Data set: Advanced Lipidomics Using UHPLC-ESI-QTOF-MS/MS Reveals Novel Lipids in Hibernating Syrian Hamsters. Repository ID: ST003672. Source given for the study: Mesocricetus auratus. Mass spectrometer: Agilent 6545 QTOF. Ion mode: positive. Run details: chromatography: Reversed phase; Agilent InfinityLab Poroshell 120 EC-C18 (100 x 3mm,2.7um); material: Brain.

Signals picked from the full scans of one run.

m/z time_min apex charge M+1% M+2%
913.796 13.69 8.8e2 - - -
226.988 13.69 4.0e2 - - -
841.668 13.70 5.8e2 - - -
660.990 13.70 4.7e2 - - -
169.134 13.71 4.1e2 - - -
196.180 13.72 4.5e2 - - -
872.770 13.72 4.0e2 - - -
851.711 13.72 3.7e2 - - -
702.536 13.72 5.0e2 - - -
392.288 13.72 4.3e2 - - -
865.797 13.72 4.3e2 - - -
879.823 13.72 3.8e2 - - -
388.317 13.73 5.1e2 - - -
641.590 13.73 4.7e2 - - -
686.983 13.73 4.0e2 - - -
878.826 13.73 3.9e2 - - -
131.162 13.74 5.1e2 - - -
285.029 13.75 4.2e2 - - -
722.723 13.75 4.3e2 - - -
294.206 13.75 3.8e2 - - -
723.697 13.76 5.6e2 - - -
537.394 13.76 3.8e2 - - -
185.013 13.76 1.2e3 - - -
794.806 13.76 6.3e2 - - -
890.864 13.76 4.8e2 - - -
210.196 13.76 3.9e2 - - -
256.977 13.76 3.9e2 - - -
327.002 13.76 3.8e2 - - -
143.125 13.77 3.9e2 - - -
788.681 13.78 5.0e2 - - -
641.591 13.78 4.6e2 - - -
178.134 13.78 3.7e2 - - -
891.868 13.78 3.7e2 - - -
803.651 13.78 9.2e2 1 48 -
327.202 13.78 5.0e2 - - -
670.988 13.78 4.7e2 - - -
350.326 13.78 4.0e2 - - -
185.169 13.78 3.7e2 - - -
813.693 13.79 5.7e2 - - -
242.284 13.79 4.7e2 - - -
385.178 13.80 4.9e2 - - -
795.809 13.81 4.0e2 - - -
787.677 13.81 9.1e2 - - -
167.154 13.81 7.2e2 - - -
428.374 13.82 4.5e2 - - -
128.126 13.82 3.9e2 - - -
767.723 13.83 8.0e2 1 57 -
735.734 13.83 4.3e2 - - -
686.982 13.83 4.2e2 - - -
572.991 13.83 4.0e2 - - -
520.333 13.83 7.0e2 - - -
142.140 13.83 5.9e2 - - -
234.185 13.83 5.3e2 - - -
726.696 13.83 5.0e2 - - -
243.978 13.83 4.7e2 - - -
908.829 13.83 3.8e2 - - -
479.405 13.84 5.5e2 - - -
423.337 13.84 4.3e2 - - -
327.002 13.84 4.2e2 - - -
294.206 13.84 3.7e2 - - -
344.228 13.85 1.3e3 - - -
834.754 13.85 7.2e2 - - -
829.668 13.85 4.9e2 1 80 -
808.739 13.86 1.1e3 - - -
932.921 13.86 5.0e2 - - -
238.094 13.86 3.7e2 - - -
839.710 13.86 5.1e2 1 51 -
445.382 13.86 4.4e2 - - -
881.564 13.87 4.7e2 - - -
855.683 13.87 4.4e2 - - -
967.828 13.87 1.7e3 1 64 23
654.995 13.87 3.8e2 - - -
325.227 13.88 3.7e2 - - -
927.807 13.88 3.7e2 - - -
230.248 13.89 3.9e2 - - -
433.005 13.89 5.0e2 - - -
601.473 13.90 3.8e2 - - -
590.464 13.90 5.2e2 - - -
948.779 13.90 4.8e2 1 81 -
118.123 13.91 5.8e2 - - -
591.023 13.91 4.1e2 - - -
283.175 13.91 1.1e3 - - -
311.007 13.91 4.4e2 - - -
931.757 13.91 4.0e2 - - -
285.030 13.91 3.8e2 - - -
901.796 13.92 9.5e2 1 63 34
463.316 13.92 4.5e2 - - -
327.381 13.94 4.6e2 - - -
216.959 13.95 3.9e2 - - -
140.143 13.95 3.7e2 - - -
435.266 13.95 5.6e2 - - -
608.385 13.96 4.1e2 - - -
429.377 13.96 5.8e2 - - -
178.134 13.96 4.2e2 - - -
399.356 13.98 4.0e2 - - -
327.002 13.99 4.2e2 - - -
226.988 13.99 4.1e2 - - -
572.990 13.99 4.0e2 - - -
143.125 13.99 4.0e2 - - -
169.170 14.00 6.6e2 - - -
696.650 14.00 4.0e2 - - -
351.001 14.00 5.4e2 - - -
269.035 14.01 1.1e3 - - -
171.157 14.01 9.1e2 - - -
405.368 14.01 4.8e2 - - -
798.745 14.02 6.3e2 - - -
421.362 14.02 5.8e2 - - -
142.140 14.03 5.9e2 - - -
672.525 14.03 4.2e2 - - -
808.822 14.03 4.1e2 - - -
802.697 14.04 9.1e2 - - -
267.016 14.04 4.6e2 - - -
541.450 14.04 4.5e2 - - -
419.316 14.04 3.9e2 - - -
456.285 14.04 5.1e2 - - -
817.668 14.05 1.5e3 1 66 29
537.394 14.05 3.8e2 - - -
801.694 14.06 1.7e3 - - -
150.113 14.06 5.3e2 - - -
905.756 14.06 4.8e2 - - -
900.800 14.07 6.8e2 - - -
100.076 14.07 4.7e2 - - -
879.741 14.07 4.2e2 - - -
921.729 14.07 3.8e2 - - -
803.700 14.07 3.8e2 - - -
400.344 14.08 4.5e2 - - -
445.380 14.08 4.0e2 - - -
916.815 14.08 1.3e3 - - -
848.769 14.08 1.2e3 - - -
843.683 14.08 7.5e2 1 62 -
874.785 14.08 6.7e2 - - -
452.993 14.08 3.9e2 - - -
242.973 14.08 3.7e2 - - -
827.709 14.09 8.1e2 1 78 -
924.016 14.10 3.7e2 - - -
822.754 14.11 1.6e3 - - -
853.725 14.11 6.7e2 1 56 -
917.820 14.11 6.6e2 - - -
377.330 14.11 5.7e2 - - -
493.025 14.11 4.4e2 - - -
869.699 14.11 5.4e2 1 71 -
272.259 14.11 3.9e2 - - -
178.134 14.12 4.2e2 - - -
285.334 14.12 3.8e2 - - -
575.029 14.12 4.7e2 - - -
463.317 14.12 4.2e2 - - -
934.909 14.13 4.4e2 - - -
370.991 14.13 4.4e2 - - -
196.181 14.13 4.3e2 - - -
623.617 14.13 4.0e2 - - -
226.990 14.13 3.9e2 - - -
155.154 14.14 1.8e3 - - -
311.006 14.14 4.1e2 - - -
227.000 14.14 4.0e2 - - -
392.288 14.15 5.7e2 - - -
749.749 14.15 4.9e2 - - -
665.460 14.15 4.8e2 - - -
140.143 14.15 4.8e2 - - -
469.394 14.15 7.1e2 - - -
399.022 14.16 4.6e2 - - -
285.029 14.16 4.3e2 - - -
479.405 14.17 4.9e2 - - -
350.327 14.17 7.3e2 - - -
497.425 14.17 5.8e2 - - -
242.007 14.18 4.2e2 - - -
128.126 14.19 6.6e2 - - -
933.908 14.19 5.6e2 - - -
906.894 14.19 4.0e2 - - -
401.348 14.20 4.5e2 - - -
452.992 14.20 4.0e2 - - -
906.859 14.21 5.0e2 - - -
443.344 14.21 4.5e2 - - -
100.076 14.22 5.3e2 - - -
226.987 14.22 4.0e2 - - -
445.381 14.22 3.8e2 - - -
907.861 14.23 4.0e2 - - -
172.114 14.23 3.8e2 - - -
377.333 14.23 3.7e2 - - -
100.112 14.24 5.6e2 - - -
169.966 14.24 4.1e2 - - -
238.094 14.24 3.7e2 - - -
590.464 14.25 4.1e2 - - -
841.725 14.26 4.3e2 - - -
395.356 14.27 5.1e2 - - -
672.525 14.27 3.8e2 - - -
118.123 14.27 4.7e2 - - -
327.001 14.27 4.0e2 - - -
399.357 14.27 3.8e2 - - -
831.683 14.28 1.2e3 - - -
904.815 14.28 8.0e2 - - -
157.140 14.28 4.8e2 - - -
822.838 14.28 4.5e2 - - -
311.007 14.28 4.5e2 - - -
768.986 14.28 4.4e2 - - -
665.460 14.28 3.9e2 - - -
129.110 14.28 3.8e2 - - -
815.709 14.30 1.2e3 1 52 -
857.699 14.30 4.3e2 - - -
623.618 14.30 3.7e2 - - -
312.362 14.30 3.7e2 - - -
878.800 14.31 1.5e3 - - -
836.769 14.31 8.6e2 - - -
452.993 14.31 4.1e2 - - -
591.023 14.31 3.8e2 - - -
143.125 14.31 6.2e2 - - -
453.398 14.31 4.3e2 - - -
832.687 14.32 5.7e2 - - -
615.486 14.33 4.2e2 - - -
140.143 14.33 4.0e2 - - -
903.812 14.34 1.4e3 - - -
862.784 14.34 4.8e2 - - -
751.729 14.34 4.1e2 - - -
929.826 14.35 4.0e2 - - -
172.115 14.37 4.8e2 - - -
428.376 14.37 3.9e2 - - -
995.859 14.37 9.7e2 - - -
100.076 14.37 5.9e2 - - -
226.988 14.37 5.8e2 - - -
795.755 14.37 3.9e2 - - -
941.827 14.38 4.2e2 - - -
230.248 14.38 5.0e2 - - -
242.283 14.38 4.3e2 - - -
400.343 14.38 4.0e2 - - -
363.310 14.38 3.8e2 - - -
996.864 14.39 7.3e2 - - -
377.329 14.40 4.4e2 - - -
215.984 14.40 3.8e2 - - -
924.015 14.40 3.7e2 - - -
152.107 14.41 4.9e2 - - -
541.449 14.41 3.9e2 - - -
605.454 14.42 4.8e2 - - -
401.347 14.42 4.3e2 - - -
399.022 14.43 3.7e2 - - -
327.002 14.43 4.8e2 - - -
537.394 14.43 4.5e2 - - -
964.937 14.44 5.1e2 - - -
419.315 14.44 4.2e2 - - -
392.287 14.44 4.1e2 - - -
150.112 14.45 5.4e2 - - -
449.395 14.45 4.9e2 - - -
285.335 14.45 4.9e2 - - -
128.126 14.45 4.9e2 - - -
239.022 14.46 4.1e2 - - -
157.140 14.47 5.9e2 - - -
590.464 14.47 4.2e2 - - -
453.398 14.47 4.2e2 - - -
226.989 14.47 4.2e2 - - -
456.285 14.49 4.0e2 - - -
572.991 14.49 4.6e2 - - -
399.022 14.49 4.0e2 - - -
242.284 14.49 3.7e2 - - -
184.170 14.50 1.6e3 - - -
104.107 14.50 5.7e2 - - -
385.178 14.50 5.0e2 - - -
752.991 14.52 5.2e2 - - -
178.134 14.52 4.0e2 - - -
607.018 14.52 4.1e2 - - -
311.007 14.52 4.0e2 - - -
908.776 14.53 5.1e2 - - -
882.761 14.53 4.2e2 - - -
924.750 14.53 5.5e2 - - -
421.362 14.53 4.9e2 - - -
445.381 14.54 5.0e2 - - -
244.954 14.54 3.8e2 - - -
902.817 14.54 1.6e3 - - -
463.317 14.54 5.0e2 - - -
150.112 14.55 5.7e2 - - -
923.746 14.56 7.6e2 - - -
357.147 14.56 7.4e2 - - -
897.732 14.56 6.9e2 - - -
746.562 14.56 3.9e2 - - -
428.376 14.56 3.9e2 - - -
876.801 14.57 1.4e3 - - -
907.772 14.57 7.4e2 - - -
670.988 14.57 4.7e2 - - -
845.699 14.57 1.8e3 - - -
850.785 14.57 1.4e3 - - -
919.834 14.57 1.1e3 - - -
214.253 14.57 9.3e2 - - -
855.740 14.57 6.1e2 - - -
323.163 14.57 4.0e2 - - -
423.336 14.58 4.7e2 - - -
898.735 14.58 4.2e2 - - -
327.381 14.58 3.9e2 - - -
605.455 14.58 3.9e2 - - -
829.725 14.59 1.8e3 1 60 21
881.757 14.59 7.7e2 - - -
846.703 14.60 9.8e2 1 50 -
377.330 14.60 4.8e2 - - -
457.321 14.60 6.6e2 - - -
276.144 14.61 9.2e2 - - -
522.597 14.61 3.9e2 - - -
311.006 14.62 5.1e2 - - -
165.965 14.62 4.0e2 - - -
856.744 14.62 3.8e2 - - -
871.715 14.62 6.3e2 - - -
213.045 14.62 5.3e2 - - -
172.115 14.62 4.5e2 - - -
267.016 14.62 4.3e2 - - -
463.316 14.64 4.6e2 - - -
234.185 14.64 4.1e2 - - -
131.162 14.64 6.0e2 - - -
665.460 14.64 4.7e2 - - -
312.363 14.64 4.2e2 - - -
327.002 14.65 5.0e2 - - -
395.356 14.65 3.8e2 - - -
389.396 14.66 3.9e2 - - -
294.206 14.66 4.4e2 - - -
157.170 14.67 1.0e3 - - -
465.388 14.68 4.4e2 - - -
377.015 14.68 4.1e2 - - -
453.398 14.71 4.7e2 - - -
210.197 14.71 3.8e2 - - -
242.284 14.72 5.2e2 - - -
452.993 14.72 4.6e2 - - -
429.377 14.73 3.9e2 - - -
428.375 14.74 3.8e2 - - -
128.125 14.74 5.3e2 - - -
243.978 14.74 3.9e2 - - -
327.201 14.75 5.3e2 - - -
363.310 14.75 4.0e2 - - -
105.029 14.75 1.7e3 - - -
537.395 14.75 3.7e2 - - -
658.510 14.76 7.3e2 - - -
140.143 14.76 3.8e2 - - -
784.979 14.76 3.8e2 - - -
100.076 14.76 5.4e2 - - -
313.024 14.76 3.7e2 - - -
212.200 14.77 4.2e2 - - -
143.125 14.78 4.5e2 - - -
399.022 14.78 4.1e2 - - -
838.785 14.79 1.1e3 - - -
479.405 14.79 5.1e2 - - -
672.525 14.79 3.9e2 - - -
716.551 14.79 3.9e2 - - -
881.564 14.80 5.0e2 - - -
768.985 14.80 4.9e2 - - -
267.016 14.80 3.7e2 - - -
405.368 14.80 5.1e2 - - -
216.959 14.80 4.0e2 - - -
483.409 14.81 9.7e2 - - -
140.126 14.81 7.1e2 - - -
660.990 14.81 4.3e2 - - -
837.764 14.81 4.3e2 - - -
196.181 14.81 4.2e2 - - -
230.248 14.81 4.3e2 - - -
129.109 14.81 3.9e2 - - -
239.022 14.82 4.8e2 - - -
185.166 14.82 4.7e2 - - -
172.115 14.82 4.0e2 - - -
350.326 14.84 4.8e2 - - -
327.002 14.84 4.4e2 - - -
150.112 14.84 4.1e2 - - -
591.023 14.85 3.9e2 - - -
696.649 14.86 4.7e2 - - -
447.346 14.86 3.8e2 - - -
435.265 14.87 6.2e2 - - -
572.452 14.87 5.6e2 - - -
311.007 14.87 4.6e2 - - -
859.715 14.87 5.9e2 - - -
244.954 14.87 4.8e2 - - -
905.827 14.88 8.1e2 - - -
615.486 14.88 4.7e2 - - -
377.013 14.89 4.0e2 - - -
506.389 14.90 6.3e2 - - -
843.740 14.90 5.3e2 - - -
172.115 14.90 4.8e2 - - -
672.525 14.92 3.9e2 - - -
839.788 14.92 7.0e2 - - -
294.206 14.92 3.8e2 - - -
395.356 14.93 5.2e2 - - -
931.844 14.93 5.1e2 - - -
906.833 14.93 6.1e2 - - -
157.140 14.93 5.6e2 - - -
226.988 14.94 5.3e2 - - -
242.006 14.94 4.6e2 - - -
100.112 14.94 5.8e2 - - -
242.284 14.94 4.9e2 - - -
256.977 14.94 4.5e2 - - -
142.140 14.95 5.0e2 - - -
399.358 14.95 4.1e2 - - -
509.020 14.96 4.4e2 - - -
401.347 14.97 4.7e2 - - -
227.001 14.97 3.9e2 - - -
541.451 14.97 5.1e2 - - -
398.232 14.97 4.4e2 - - -
128.126 14.98 5.7e2 - - -
107.967 14.98 4.7e2 - - -
424.363 14.98 1.7e3 - - -
234.185 14.98 5.2e2 - - -
591.024 14.98 4.3e2 - - -
182.165 14.99 7.2e2 - - -
244.954 14.99 4.4e2 - - -
463.316 14.99 4.3e2 - - -
285.335 14.99 4.3e2 - - -
152.107 14.99 4.2e2 - - -
493.025 14.99 3.8e2 - - -
453.398 14.99 4.5e2 - - -
421.362 14.99 4.3e2 - - -
327.381 15.00 5.0e2 - - -
